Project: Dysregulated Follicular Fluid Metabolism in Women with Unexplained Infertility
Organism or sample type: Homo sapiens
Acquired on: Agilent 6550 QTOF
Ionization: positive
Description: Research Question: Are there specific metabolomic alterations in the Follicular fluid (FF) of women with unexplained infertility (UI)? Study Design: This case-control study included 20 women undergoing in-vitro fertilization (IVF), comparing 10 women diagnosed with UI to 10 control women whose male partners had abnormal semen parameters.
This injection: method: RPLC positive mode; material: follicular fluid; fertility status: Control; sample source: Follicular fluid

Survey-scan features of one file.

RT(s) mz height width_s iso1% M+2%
1018 602.2814 1.9e3 16 - -
1018 606.2996 1.8e3 16 - -
1018 644.1852 1.8e3 19 - -
1018 314.2278 1.6e3 23 - -
1018 291.6432 1.6e3 22 - -
1018 539.3406 1.1e3 16 - -
1021 728.2365 8.9e3 19 35 -
1021 726.2298 7.9e3 19 34 -
1021 690.2129 4.0e3 19 - -
1021 688.2162 3.5e3 16 - -
1021 621.1962 3.5e3 16 - -
1021 750.2291 3.4e3 16 - -
1021 628.2136 3.2e3 19 - -
1021 666.2553 3.0e3 16 - -
1021 700.2317 2.6e3 16 - -
1021 623.1942 2.2e3 16 - -
1021 202.0409 2.0e3 60 - -
1021 754.2359 2.0e3 16 - -
1021 636.2316 1.9e3 19 - -
1021 102.0900 1.8e3 30 - -
1021 313.2693 1.8e3 16 - -
1021 686.1728 1.6e3 16 - -
1021 556.2751 1.5e3 22 - -
1021 554.2772 1.5e3 16 - -
1026 143.9968 8.6e3 50 - -
1026 127.0978 3.1e3 22 - -
1026 114.0891 1.8e3 30 - -
1026 243.1782 1.4e3 30 - -
1026 156.0744 1.2e3 96 - -
1026 188.0658 1.0e3 46 - -
1029 152.0543 6.9e3 48 15 -
1029 164.9271 2.7e3 27 - -
1029 133.9682 1.3e3 77 - -
1029 173.0099 1.3e3 30 - -
1029 308.7573 1.3e3 27 - -
1029 236.1452 1.2e3 12 - -
1029 132.8875 1.2e3 22 - -
1029 129.0971 1.1e3 17 - -
1029 366.7154 1.1e3 14 - -
1029 202.1769 1.1e3 48 - -
